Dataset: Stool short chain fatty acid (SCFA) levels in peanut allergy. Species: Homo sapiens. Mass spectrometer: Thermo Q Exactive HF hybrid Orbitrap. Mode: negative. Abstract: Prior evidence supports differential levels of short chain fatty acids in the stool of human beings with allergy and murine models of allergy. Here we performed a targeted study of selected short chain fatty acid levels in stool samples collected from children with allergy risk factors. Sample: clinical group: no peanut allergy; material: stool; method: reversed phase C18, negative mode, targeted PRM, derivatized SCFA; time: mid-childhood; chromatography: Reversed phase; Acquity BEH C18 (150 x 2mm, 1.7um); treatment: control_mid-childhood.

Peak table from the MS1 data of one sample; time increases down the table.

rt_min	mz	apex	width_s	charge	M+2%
7.43	384.8848	5.4e3	10	-	-
7.44	340.0222	1.3e4	3	-	-
7.44	309.8702	8.8e3	52	-	-
7.44	235.9904	9.6e3	12	-	-
7.44	245.1394	7.8e3	10	-	-
7.44	176.8834	6.7e3	6	-	-
7.44	293.1258	8.0e3	3	-	-
7.44	245.1029	7.0e3	50	-	-
7.44	464.8787	5.0e3	3	-	-
7.45	307.8906	1.2e4	67	-	-
7.46	160.8412	8.7e3	56	-	-
7.46	170.8701	5.1e3	8	-	-
7.47	267.8870	6.0e3	24	-	-
7.47	255.1238	6.9e3	21	-	-
7.48	242.8747	6.4e3	8	-	-
7.48	321.9427	6.0e3	37	-	-
7.48	237.9243	5.5e3	11	-	-
7.49	187.0605	6.1e3	23	-	-
7.49	301.9345	5.8e3	15	-	-
7.49	236.9362	5.5e3	11	-	-
7.49	171.8312	5.4e3	2	-	-
7.49	178.0251	1.9e4	3	-	-
7.49	184.8891	5.4e3	7	-	-
7.49	325.0978	1.2e4	3	-	-
7.49	263.8895	5.9e3	26	-	-
7.49	398.8869	5.5e3	15	-	-
7.50	166.0137	8.3e3	7	-	-
7.50	442.1483	7.6e3	2	-	-
7.50	468.8971	5.7e3	1	-	-
7.51	297.1345	5.3e3	17	-	-
7.51	168.9481	7.2e3	25	-	-
7.51	351.9011	6.3e3	29	-	-
7.51	464.8788	5.1e3	5	-	-
7.51	365.1607	1.0e4	5	-	-
7.51	153.9323	5.2e3	7	-	-
7.52	174.9962	1.4e4	9	-	-
7.52	411.8550	6.7e3	25	-	-
7.52	171.8310	6.5e3	2	-	-
7.52	183.1019	6.1e3	3	-	-
7.52	286.9123	5.8e3	3	-	-
7.53	171.0193	5.8e3	2	-	-
7.53	192.0660	5.2e3	11	-	-
7.54	202.9605	5.8e3	2	-	-
7.54	392.8699	5.8e3	8	-	-
7.54	385.9392	5.3e3	8	-	-
7.54	430.9286	5.1e3	16	-	-
7.54	239.9349	5.7e3	2	-	-
7.54	358.8612	5.4e3	12	-	-
7.54	265.8510	1.5e4	66	-	-
7.54	363.0773	1.2e4	3	-	-
7.54	283.1011	1.1e4	16	-	-
7.54	322.1954	6.9e3	17	-	-
7.55	378.1674	1.7e4	3	-	-
7.55	389.1798	8.7e3	13	-	-
7.55	285.0804	6.2e3	13	-	-
7.55	180.0408	5.8e3	14	-	-
7.55	286.0834	1.9e4	3	-	-
7.55	345.9019	5.8e3	6	-	-
7.56	294.0734	1.1e4	3	-	-
7.56	313.1118	7.1e3	16	-	-
7.56	371.1537	5.2e3	17	-	-
7.56	371.0999	5.2e3	2	-	-
7.57	261.8924	8.5e3	63	-	-
7.57	225.9154	7.5e3	65	-	-
7.57	390.9017	5.9e3	26	-	-
7.57	249.9346	5.8e3	5	-	-
7.57	298.8875	9.5e3	66	-	-
7.57	318.8751	7.6e3	64	-	-
7.57	444.8914	5.2e3	11	-	-
7.58	171.8310	6.7e3	3	-	-
7.58	208.0359	8.2e3	3	-	-
7.58	181.0169	5.6e3	2	-	-
7.59	179.0342	9.1e3	35	-	-
7.59	343.8937	5.4e3	4	-	-
7.59	217.1078	5.1e3	9	-	-
7.59	174.9141	1.4e4	8	-	-
7.60	235.8613	9.4e3	8	-	-
7.60	180.9293	7.6e3	11	-	-
7.60	464.8790	6.6e3	2	-	-
7.60	417.9253	5.7e3	17	-	-
7.61	312.9354	5.1e3	5	-	-
7.61	193.9262	5.0e3	4	-	-
7.62	259.1188	1.4e4	19	-	-
7.62	378.1674	1.9e4	2	-	-
7.62	369.8612	6.4e3	40	-	-
7.62	171.8312	6.4e3	4	-	-
7.63	181.9312	5.8e3	13	-	-
7.64	242.8747	6.2e3	6	-	-
7.65	345.8644	5.1e3	10	-	-
7.65	316.8749	5.9e3	16	-	-
7.66	444.8915	5.1e3	4	-	-
7.68	255.0333	6.1e3	40	-	-
7.69	176.8834	6.4e3	26	-	-
7.70	207.0507	5.8e3	35	-	-
7.71	391.8972	7.2e3	47	-	-
7.71	222.9059	6.0e3	15	-	-
7.71	191.9311	5.1e3	4	-	-
7.71	283.9470	5.1e3	2	-	-
7.71	228.9939	1.2e4	56	-	-
7.71	180.9292	8.1e3	10	-	-
7.71	236.0960	5.7e3	11	-	-
7.71	315.8640	5.5e3	10	-	-
7.71	153.9323	5.4e3	8	-	-
7.71	189.1126	8.0e3	27	-	-
7.71	222.9108	6.6e3	25	-	-
7.71	168.8355	6.3e3	12	-	-
7.71	316.8751	5.8e3	2	-	-
7.71	226.9005	5.2e3	3	-	-
7.71	236.9362	5.1e3	14	-	-
7.72	169.8328	1.9e4	62	-	-
7.72	386.8626	5.5e3	5	-	-
7.72	358.1415	5.3e3	5	-	-
7.72	364.1882	2.1e4	2	-	-
7.72	204.9662	6.8e3	57	-	-
7.72	343.8938	6.2e3	11	-	-
7.72	241.1081	5.5e3	25	-	-
7.72	193.9262	5.4e3	6	-	-
7.72	180.0408	5.1e3	5	-	-
7.72	202.9605	5.1e3	9	-	-
7.73	344.1256	5.0e3	4	-	-
7.74	289.0931	1.0e4	17	-	-
7.74	365.8894	7.1e3	19	-	-
7.75	218.9340	6.7e3	64	-	-
7.75	204.9562	5.9e3	11	-	-
7.75	249.9346	5.4e3	10	-	-
7.76	163.8966	2.2e4	63	-	-
7.76	250.8875	1.1e4	66	-	-
7.76	223.0281	6.2e3	2	-	-
7.76	244.9601	5.5e3	19	-	-
7.76	193.9316	5.3e3	14	-	-
7.76	166.9425	5.3e3	9	-	-
7.76	187.0605	5.2e3	4	-	-
7.76	315.1813	2.0e4	3	-	-
7.76	174.9140	1.4e4	7	-	-
7.76	287.0446	1.0e4	2	-	-
7.76	235.8611	9.6e3	7	-	-
7.76	420.2144	8.5e3	2	-	-
7.76	241.0388	8.2e3	2	-	-
7.76	363.8697	8.0e3	66	-	-
7.76	171.8312	7.3e3	7	-	-
7.76	266.0784	6.8e3	1	-	-
7.76	433.8370	5.2e3	8	-	-
7.76	189.9205	7.9e3	54	-	-
7.76	311.1502	6.7e3	8	-	-
7.77	182.9879	1.6e4	50	-	-
7.77	257.0820	6.5e3	2	-	-
7.77	362.9028	5.8e3	12	-	-
7.77	256.0495	5.5e3	2	-	-
7.77	389.8919	5.4e3	21	-	-
7.77	361.1872	1.3e4	3	-	-
7.77	283.0685	7.8e3	4	-	-
7.77	383.1693	5.2e3	2	-	-
7.78	171.1019	1.5e4	65	-	-
7.78	295.8819	5.3e3	12	-	-
7.79	167.8359	2.3e4	62	-	-
7.79	180.8123	5.9e3	6	-	-
7.79	193.0500	5.1e3	8	-	-
7.79	171.0192	5.6e3	4	-	-
7.80	434.1935	7.7e3	3	-	-
7.80	222.9108	7.2e3	16	-	-
7.80	273.9235	6.6e3	21	-	-
7.80	174.9963	1.4e4	6	-	-
7.80	171.8312	7.7e3	3	-	-
7.80	267.8870	5.7e3	17	-	-
7.80	192.0660	5.4e3	12	-	-
7.80	231.0873	5.3e3	13	-	-
7.80	350.8586	5.2e3	4	-	-
7.81	235.9904	9.4e3	8	-	-
7.81	364.1419	8.2e3	2	-	-
7.81	345.9019	5.6e3	6	-	-
7.82	344.1256	5.1e3	5	-	-
7.82	185.9682	7.2e3	4	-	-
7.82	202.9179	5.6e3	29	-	-
7.82	229.9370	5.0e3	6	-	-
7.83	297.0803	1.2e4	16	-	-
7.83	333.9136	5.4e3	2	-	-
7.83	237.9243	5.4e3	6	-	-
7.83	385.1694	6.9e3	2	-	-
7.83	171.8312	6.8e3	3	-	-
7.83	207.0506	5.6e3	2	-	-
7.83	271.1189	5.3e3	9	-	-
7.84	387.1147	6.0e3	1	-	-
7.84	320.0478	5.6e3	1	-	-
7.84	345.8643	5.3e3	5	-	-
7.84	358.8612	5.2e3	16	-	-
7.84	488.8290	6.4e3	55	-	-
7.84	313.1118	6.0e3	7	-	-
7.85	302.1822	2.5e4	3	-	-
7.85	420.8415	1.4e4	67	-	-
7.85	347.0669	8.5e3	3	-	-
7.85	356.8309	5.9e3	12	-	-
7.85	154.9456	5.6e3	12	-	-
7.85	288.0759	9.5e3	3	-	-
7.86	315.0949	2.4e4	3	-	-
7.86	348.9898	1.5e4	3	-	-
7.86	320.9038	9.0e3	20	-	-
7.86	266.9101	6.4e3	32	-	-
7.86	468.8970	5.9e3	23	-	-
7.86	230.7661	5.0e3	4	-	-
7.86	320.0865	1.4e4	3	-	-
